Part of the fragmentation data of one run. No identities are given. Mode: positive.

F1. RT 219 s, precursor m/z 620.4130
289.9424   0.071
291.9384   0.043
331.9543   0.117
333.9489   0.044
351.9597   0.091
353.9549   0.044
393.9699   0.211
395.9674   0.043
413.9756   0.112
415.9731   0.121
455.9865   0.171
457.9834   0.063
475.9938   0.203
477.9890   0.391
540.0060   1.000
541.0087   0.088
558.0162   0.304

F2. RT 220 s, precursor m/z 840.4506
167.0872   0.044
221.1177   0.049
223.0956   0.067
302.1617   0.044
360.9395   0.055
622.0219   0.052
840.4513   1.000

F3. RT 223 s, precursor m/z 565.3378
242.1173   0.149
242.1584   0.061
255.1491   0.068
283.1532   0.063
287.1734   0.173
296.1210   0.059
299.1760   0.120
300.1778   0.067
315.1682   0.762
316.1719   0.245
362.2204   0.070
394.2078   0.081
402.1682   0.060
412.2586   0.184
422.2438   1.000
423.2481   0.383
424.2552   0.150
428.1530   0.161
440.2567   0.083
441.2635   0.165
547.3253   0.121
548.3337   0.130

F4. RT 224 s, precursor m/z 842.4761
622.0164   0.050
644.0170   0.043
779.3101   0.047
842.4679   1.000

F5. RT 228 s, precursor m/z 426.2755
122.0974   0.049
178.0834   0.047
227.1576   0.040
255.1885   0.052
272.1498   0.101
300.1843   0.094
301.1891   1.000
302.1930   0.277
408.2885   0.043
426.2746   0.433

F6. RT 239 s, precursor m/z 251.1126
134.0457   0.356
135.0495   0.083
140.0285   0.043
149.9945   0.043
152.0567   0.064
165.0237   0.346
166.0241   0.052
167.0242   0.091
182.0495   1.000
183.0482   0.088
194.0495   0.053

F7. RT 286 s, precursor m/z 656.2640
137.0602   0.086
145.0273   0.138
146.0341   0.066
147.0451   0.062
177.0544   0.566
178.0555   0.092
187.0369   0.074
194.0834   0.109
233.0614   0.088
265.0702   0.064
293.0618   0.094
307.0953   0.125
308.0701   0.245
323.0829   0.104
325.1043   0.494
326.1112   0.272
342.1337   0.064
351.0864   1.000
352.0894   0.274
353.0863   0.084
369.1168   0.066
488.1731   0.093

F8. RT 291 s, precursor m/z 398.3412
98.0952   0.013
398.3410   1.000

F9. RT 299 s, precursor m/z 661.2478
157.0940   0.058
360.1743   0.041
366.0851   0.044
531.2174   0.057
532.2304   0.044
559.2158   0.256
560.2234   0.091
587.2080   0.117
588.2208   0.043
602.0304   0.045
618.2258   0.085
619.2406   1.000
620.2423   0.429
621.2416   0.261
658.0142   0.042

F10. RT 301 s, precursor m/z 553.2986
149.0989   0.053
165.0515   0.042
185.0401   0.062
227.1082   0.042
259.0772   0.043
295.0055   0.046
379.1089   0.049
391.2449   0.058
483.2094   0.042
519.3317   0.043
551.3400   0.045
553.2970   1.000

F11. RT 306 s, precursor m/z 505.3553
255.1864   0.826
256.1930   1.000
257.1678   0.043
257.2004   0.231
339.2282   0.047
378.2578   0.050
380.2713   0.138
381.2762   0.168
382.2866   0.103
383.2924   0.046
505.3544   0.111

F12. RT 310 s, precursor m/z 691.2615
126.0984   0.054
180.1046   0.062
217.0858   0.064
253.1454   0.045
393.9717   0.054
513.1797   0.059
514.1788   0.067
540.0043   0.108
546.2461   0.049
573.2316   0.055
599.2178   0.051
601.2314   0.056
602.0264   0.086
618.2179   0.057
622.0252   0.069
632.2392   0.068
633.2495   0.058
650.0214   0.059
660.2493   0.069
661.2401   0.050
676.2495   0.070
691.2618   1.000

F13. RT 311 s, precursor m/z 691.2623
100.0479   0.027
195.1305   0.036
237.0448   0.027
477.9984   0.034
538.2905   0.029
540.0089   0.064
573.2305   0.037
601.2329   0.047
602.0211   0.111
602.2175   0.045
603.0391   0.029
617.2192   0.042
632.2520   0.060
633.2508   0.059
634.2440   0.031
659.2281   0.036
662.2536   0.034
676.2487   0.063
677.2478   0.045
677.9561   0.033
678.2397   0.041
691.2605   1.000

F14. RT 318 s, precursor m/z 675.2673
164.0512   0.044
199.1130   0.049
413.0634   0.041
573.2288   0.175
574.2438   0.099
575.2393   0.067
591.2565   0.043
601.2279   0.141
602.2516   0.050
633.1907   0.051
633.2568   1.000
634.2570   0.452
635.2643   0.180
657.2459   0.041
675.2706   0.214

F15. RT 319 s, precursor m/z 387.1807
93.0691   0.042
103.0518   0.064
105.0696   1.000
106.0743   0.156
121.0657   0.165

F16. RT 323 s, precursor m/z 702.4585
263.1241   0.062
280.2617   0.151
298.2742   0.225
299.2745   0.053
316.2850   1.000
317.2874   0.178

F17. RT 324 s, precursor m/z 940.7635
129.1011   0.112
187.1078   1.000
188.1133   0.123
209.0941   0.138
242.1869   0.046
298.1383   0.098
646.3585   0.041
720.3489   0.050

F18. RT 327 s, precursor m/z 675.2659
497.1784   0.011
555.1882   0.043
556.1924   0.022
557.1880   0.028
573.1995   0.027
574.2231   0.009
617.2355   0.015
618.2275   0.010
643.2360   0.048
644.2462   0.066
645.2446   0.054
646.2457   0.030
657.2539   0.038
658.2547   0.022
659.2557   0.010
660.1846   0.009
660.2410   0.117
661.2454   0.059
662.2478   0.031
663.2490   0.009
673.3410   0.020
675.2662   1.000

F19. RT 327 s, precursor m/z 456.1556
107.0856   0.082
123.0385   0.050
138.0594   0.061
159.1047   0.057
178.0939   0.051
181.0869   0.069
209.0748   0.058
253.8886   0.053
263.0797   1.000
264.0829   0.298
281.0899   0.237
282.0910   0.076
291.0761   0.095
297.1492   0.052
309.0842   0.194
310.0839   0.055
331.2155   0.054
456.1573   0.052

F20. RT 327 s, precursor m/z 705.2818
147.1280   0.036
179.0462   0.039
218.1166   0.036
256.0274   0.034
279.1664   0.037
307.1331   0.043
399.1622   0.042
587.2424   0.036
588.2320   0.034
615.2454   0.059
632.2505   0.049
645.2396   0.051
646.2699   0.043
674.2512   0.048
675.2592   0.101
687.2676   0.034
690.2710   0.071
705.2769   1.000

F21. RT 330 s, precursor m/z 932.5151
102.0555   0.044
129.1028   0.107
187.1068   1.000
188.1103   0.118
209.0903   0.136
217.1055   0.041
242.1950   0.042
244.0949   0.044
298.1414   0.073
311.1716   0.046
316.1516   0.054
499.2822   0.072
612.3720   0.047
721.3323   0.042

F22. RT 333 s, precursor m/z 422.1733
108.0895   0.053
111.9816   0.042
119.0889   0.046
135.0817   0.043
141.9587   0.054
153.0862   0.051
199.1142   0.046
234.1148   0.045
263.0809   1.000
264.0842   0.228
265.0934   0.049
281.0928   0.351
291.0724   0.172
309.0841   0.274
331.2115   0.046
362.1705   0.044
376.1577   0.065
422.1783   0.041

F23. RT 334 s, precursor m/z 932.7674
129.1026   0.206
187.1080   1.000
188.1120   0.099
209.0914   0.132
228.1372   0.043
259.0935   0.052
298.1403   0.060
316.1499   0.047
499.2861   0.134
553.3406   0.042
612.3647   0.045
613.3608   0.055
849.3916   0.044

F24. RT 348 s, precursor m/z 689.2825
497.1829   0.025
498.1870   0.015
499.1791   0.010
556.1952   0.045
557.2004   0.037
558.2060   0.015
629.2302   0.014
630.2312   0.032
631.2316   0.018
643.2383   0.019
644.2426   0.017
657.2582   0.118
658.2618   0.260
659.2650   0.131
660.2672   0.053
661.2652   0.016
671.2728   0.135
672.2781   0.055
673.2747   0.025
674.2590   0.036
689.2823   1.000

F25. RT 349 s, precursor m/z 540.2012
94.0415   0.060
107.0883   0.097
111.0417   0.055
176.0126   0.055
179.1077   0.070
181.0546   0.073
181.0776   0.063
184.0721   0.055
187.1423   0.064
195.0931   0.070
199.1481   0.077
200.9884   0.064
227.0419   0.057
241.9907   0.055
304.1260   0.107
305.0726   0.098
305.1189   1.000
306.1234   0.245
421.1689   0.058
434.9706   0.068
463.2337   0.057
537.3027   0.057

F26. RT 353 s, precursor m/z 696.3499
149.1329   0.051
156.0353   0.062
228.0567   0.098
243.2117   0.075
261.2209   0.278
262.2257   0.056
277.1396   0.277
293.0571   0.076
321.0509   0.092
335.2566   0.092
353.2701   0.077
358.1642   1.000
358.6671   0.311
359.1656   0.052
365.1053   0.056
537.3040   0.353
538.3060   0.051
696.3475   0.066

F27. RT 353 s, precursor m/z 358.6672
97.0293   0.195
98.9752   0.348
110.9740   0.209
112.9917   0.221
131.0016   1.000
142.9998   0.157
149.0136   0.685
158.9956   0.407
167.0242   0.429
170.9983   0.215
177.0077   0.477
189.0064   0.242
191.0230   0.614
203.0243   0.481
219.0208   0.287
227.0213   0.172
261.0280   0.158
279.0382   0.161
293.0564   0.772
311.0646   0.446
317.1778   0.723
335.1939   0.163

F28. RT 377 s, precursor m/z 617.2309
124.9899   0.043
162.9911   0.053
201.0076   0.099
219.0180   0.053
246.9575   0.042
264.9685   0.256
282.9770   0.279
283.0184   0.513
300.9893   0.371
302.9825   0.047
317.1773   0.301
318.1782   0.071
335.1907   0.123
337.2724   0.250
351.9553   0.040
357.0145   0.050
375.0291   0.050
391.2198   0.057
477.9905   0.101
540.0030   0.121
557.2053   0.060
617.2283   1.000

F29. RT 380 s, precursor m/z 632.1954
187.9757   0.063
198.9656   0.066
201.9935   0.064
205.9890   0.145
206.9928   0.074
230.9972   0.064
262.9309   0.105
273.0092   0.079
298.9479   0.154
314.9677   0.066
331.1563   0.114
332.1483   0.168
333.1516   1.000
334.1556   0.199
335.2576   0.193
354.9833   0.075
363.2501   0.088
364.2611   0.063
371.9819   0.270
372.9896   0.211
374.9861   0.142
407.1979   0.103

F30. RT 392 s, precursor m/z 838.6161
110.1008   0.019
114.0919   0.034
130.0600   0.022
144.1291   0.020
147.1174   0.073
159.1178   0.019
162.1331   0.062
255.2101   0.250
256.2189   0.035
261.2172   0.085
262.2162   0.026
340.1078   0.019
349.2310   0.020
351.2423   0.021
463.2618   0.022
569.0155   0.020
622.0248   0.030
686.5454   0.020
695.4804   0.040
820.6227   0.030
838.6151   1.000

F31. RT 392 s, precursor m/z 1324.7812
113.0632   0.061
127.0358   0.082
145.0479   0.123
155.0714   0.107
213.1119   0.109
231.1261   0.049
255.2125   0.101
261.2190   0.101
337.2673   0.057
387.2632   0.058
391.1356   0.064
398.3423   0.156
399.3335   0.054
405.2647   0.151
416.3482   0.532
417.3565   0.226
504.2119   0.068
678.4548   0.051
731.3392   0.115
838.6131   0.136
839.6529   0.064
1324.7742   1.000

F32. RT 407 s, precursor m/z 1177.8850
339.2676   0.068
357.2778   1.000
358.2812   0.260
375.2879   0.159
785.5909   0.071

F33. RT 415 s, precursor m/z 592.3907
115.0853   0.059
157.0961   0.083
158.0820   0.217
175.1144   0.071
182.0919   0.094
183.0955   0.071
184.0748   0.048
193.1162   0.044
199.1187   0.317
200.1055   0.130
217.0701   0.044
217.1289   1.000
218.1329   0.079
243.0853   0.054
261.0929   0.188
265.0042   0.046
283.9680   0.044
288.1277   0.091
319.1895   0.055
320.1384   0.122
321.1412   0.051
592.3883   0.480

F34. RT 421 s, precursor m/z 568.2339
104.1048   0.095
171.1245   0.061
181.0749   0.063
184.0778   0.060
185.0754   0.072
186.0604   0.052
209.1136   0.072
218.9945   0.055
275.0682   0.054
276.0850   0.065
295.1108   0.078
307.0940   0.053
312.1292   0.054
331.1417   0.083
332.1462   0.098
333.0931   0.050
333.1523   1.000
334.1516   0.238
335.1573   0.061
335.2539   0.076
490.0128   0.057
554.2931   0.068

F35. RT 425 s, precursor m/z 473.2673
95.0853   0.065
120.9666   0.099
123.1156   0.060
151.1059   0.057
165.0958   0.079
172.9511   0.074
191.1758   0.066
195.0052   0.105
228.9763   0.112
246.9871   0.064
270.9296   0.137
308.9418   0.407
313.2714   0.906
314.2781   0.064
326.9558   0.056
353.2762   0.080
364.9670   0.136
415.2206   0.248
431.1862   0.075
433.2307   1.000
449.1931   0.335
467.2005   0.138

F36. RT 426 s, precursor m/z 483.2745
155.0100   0.057
311.2556   1.000
312.2597   0.151
333.2389   0.053

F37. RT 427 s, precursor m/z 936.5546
216.0609   0.147
239.2342   0.069
282.2797   0.063
311.2640   0.052
313.2704   1.000
314.2776   0.159
317.2050   0.041
393.2443   0.093
436.2834   0.155
454.2924   0.513
455.2924   0.150
505.2460   0.069
622.0334   0.057

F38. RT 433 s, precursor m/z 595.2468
182.9946   0.049
201.0054   0.083
219.0152   0.041
240.9719   0.044
242.9850   0.041
246.9573   0.090
264.9691   0.349
265.9695   0.035
282.9810   0.484
283.9836   0.039
295.1940   0.073
300.9917   0.468
302.9880   0.049
313.2032   0.167
331.2160   0.161
332.2161   0.042
357.0157   0.077
369.2360   0.128
375.0249   0.109
387.2402   0.046
535.2311   0.044
595.2467   1.000

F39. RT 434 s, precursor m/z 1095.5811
191.0005   0.065
239.2362   0.263
240.2399   0.050
257.2485   0.050
313.2730   0.093
539.2884   1.000
540.2905   0.296
541.2880   0.073

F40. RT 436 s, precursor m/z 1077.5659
111.0458   0.075
190.9996   0.076
209.0114   0.044
239.2362   0.279
240.2386   0.042
313.2741   0.240
314.2798   0.057
539.2864   1.000
540.2942   0.275
541.2851   0.105
622.0341   0.041

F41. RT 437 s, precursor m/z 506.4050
104.1067   0.826
132.1008   0.246
506.4033   1.000

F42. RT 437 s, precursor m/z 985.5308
112.9976   0.078
127.0390   0.055
169.0256   0.569
170.0271   0.074
190.9997   0.208
209.0142   0.114
239.2370   0.443
240.2430   0.078
243.2126   0.050
257.2492   0.045
261.2199   0.063
313.2720   0.249
314.2724   0.046
539.2876   1.000
540.2874   0.278
541.2763   0.060

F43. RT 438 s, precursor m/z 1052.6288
104.1068   0.069
184.0726   0.343
353.2625   0.066
478.3255   0.042
496.3386   1.000
497.3452   0.340
498.3470   0.066
579.2808   0.059
580.2745   0.040

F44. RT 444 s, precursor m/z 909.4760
127.0390   0.046
269.1181   0.028
335.1552   0.028
473.5108   0.030
595.2447   0.075
631.2272   0.030
631.2578   0.052
632.2631   0.039
681.3481   0.119
682.3420   0.059
909.4807   1.000

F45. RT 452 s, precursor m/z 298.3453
133.0940   0.053
137.0896   0.038
149.1416   0.046
158.1903   0.232
177.1606   0.053
186.2226   0.181
187.2262   0.097
298.3463   1.000

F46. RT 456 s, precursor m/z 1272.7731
99.0450   0.104
115.0381   0.069
145.1266   0.043
155.0658   0.055
173.1253   0.048
199.1128   0.048
212.0694   0.055
239.2398   0.058
255.2102   0.169
383.2783   0.120
398.3394   0.132
401.2907   0.234
402.2613   0.047
416.3541   0.182
417.3502   0.105
487.3768   0.063
535.3279   0.049
809.9733   0.049
816.6347   0.077
817.6318   0.062
1101.4637   0.047
1272.7859   1.000

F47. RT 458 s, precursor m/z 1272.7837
127.0382   0.066
155.0672   0.080
175.0977   0.048
239.2397   0.047
273.2245   0.044
383.2831   0.070
398.3407   0.091
399.3415   0.057
401.2916   0.218
402.2935   0.046
416.3545   0.176
417.3527   0.056
512.1649   0.038
816.6495   0.061
833.1895   0.039
1247.2334   0.039
1272.7745   1.000

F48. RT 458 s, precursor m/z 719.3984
105.0716   0.010
107.0853   0.012
121.0980   0.014
243.0882   0.012
285.1017   0.018
307.2275   0.029
308.2309   0.012
351.1461   0.011
469.2084   0.106
469.2808   0.011
470.2041   0.032
491.2614   0.243
492.2650   0.062
493.2669   0.015
557.3444   0.014
719.3981   1.000

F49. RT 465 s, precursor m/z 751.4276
149.0928   0.047
165.0915   0.062
173.1330   0.038
233.0622   0.038
283.1497   0.063
308.0926   0.044
341.1069   0.039
367.1716   0.047
438.1241   0.043
453.1954   0.039
491.2219   0.057
491.2603   0.297
492.2584   0.086
494.1107   0.038
501.2299   0.072
749.3943   0.048
749.5148   0.046
751.4235   1.000

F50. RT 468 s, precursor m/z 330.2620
91.0554   0.105
117.0684   0.152
119.0847   1.000
120.0834   0.053
135.0773   0.043
171.0852   0.051
212.2366   0.213

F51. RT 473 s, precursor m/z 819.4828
171.0478   0.053
173.0786   0.059
307.2333   0.060
367.1853   0.063
419.0133   0.048
491.2610   0.229
492.2614   0.120
523.2364   0.046
817.4766   0.388
819.4868   1.000

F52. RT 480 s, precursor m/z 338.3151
95.0794   0.041
268.2987   1.000
269.3014   0.184
310.3257   0.065
338.3142   0.515

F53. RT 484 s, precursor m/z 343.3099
105.0333   0.060
147.0855   0.042
160.0992   0.123
161.1100   0.028
173.1059   0.080
183.0320   0.024
200.0872   0.023
211.1465   0.026
343.3092   1.000

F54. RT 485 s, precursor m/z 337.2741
109.1039   0.058
134.1039   0.062
154.0021   0.061
197.0070   0.052
268.3008   1.000
269.2969   0.294
310.3175   0.051

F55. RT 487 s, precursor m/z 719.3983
93.0579   0.016
121.0993   0.019
137.0589   0.016
177.1296   0.014
223.0939   0.022
243.0806   0.016
279.1163   0.015
300.1368   0.014
335.2562   0.026
337.2802   0.014
338.2658   0.018
393.1842   0.015
421.2291   0.015
441.1728   0.165
442.1711   0.032
469.2041   0.015
491.2594   0.040
519.2901   0.065
520.2990   0.045
717.3597   0.021
717.4235   0.023
719.3989   1.000

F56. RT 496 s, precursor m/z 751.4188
121.0688   0.048
152.1186   0.049
223.0927   0.068
225.1057   0.047
225.9371   0.063
242.9896   0.055
255.1227   0.114
290.0964   0.051
311.1498   0.064
333.2464   0.057
335.2618   0.050
423.1993   0.050
429.2837   0.052
473.1929   0.170
474.2067   0.074
491.2620   0.050
519.2850   0.137
521.3030   0.060
606.4271   0.050
717.3793   0.065
749.4055   0.112
751.4222   1.000

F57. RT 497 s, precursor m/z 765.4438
91.0563   0.034
223.0714   0.035
297.1632   0.050
298.0526   0.037
298.1671   0.035
311.2541   0.035
339.2779   0.034
445.2324   0.050
467.2209   0.037
473.1940   0.051
491.2583   0.293
492.2706   0.058
515.2437   0.062
663.3812   0.050
723.9240   0.059
739.9482   0.035
765.4408   1.000

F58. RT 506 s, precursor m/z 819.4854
155.0706   0.041
197.0823   0.036
223.0978   0.054
249.1839   0.039
351.2010   0.034
353.1246   0.037
359.2919   0.036
496.3501   0.036
519.2812   0.082
541.2643   0.152
542.2729   0.035
816.4564   0.121
817.4697   0.135
819.4919   1.000

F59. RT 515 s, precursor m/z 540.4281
102.0903   0.048
123.1176   0.133
283.2644   0.436
284.2672   0.076
340.3183   1.000
341.3220   0.152
366.3345   0.088
540.4261   0.124

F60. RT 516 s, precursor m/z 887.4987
91.0389   0.040
95.0878   0.042
237.1105   0.045
337.2756   0.130
338.2746   0.033
355.1729   0.033
457.3326   0.039
458.3560   0.032
631.2489   0.053
887.5009   1.000

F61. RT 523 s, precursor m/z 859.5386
137.0557   0.030
162.1368   0.026
226.9998   0.034
265.1421   0.025
309.2425   0.033
311.2156   0.031
311.2549   0.050
437.1851   0.034
859.5409   1.000

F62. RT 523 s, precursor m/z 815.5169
184.0770   0.039
341.1200   0.023
431.1094   0.023
521.2551   0.025
574.9760   0.023
815.5132   1.000

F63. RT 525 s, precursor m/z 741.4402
123.0405   0.023
147.0586   0.025
195.0219   0.022
211.1361   0.062
251.1358   0.024
285.0752   0.023
285.1609   0.034
319.2248   0.035
335.2569   0.064
368.1973   0.022
545.3945   0.032
581.4086   0.034
683.4341   0.025
741.4418   1.000

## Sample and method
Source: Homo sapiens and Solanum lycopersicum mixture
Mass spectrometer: maXis
This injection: extract: 70/30 methanol/water, SPE Oasis HLB; serum percent: 0; material: mixture of human serum (NIST SRM 1950), human fecal extracts and tomato seedling extract
Study: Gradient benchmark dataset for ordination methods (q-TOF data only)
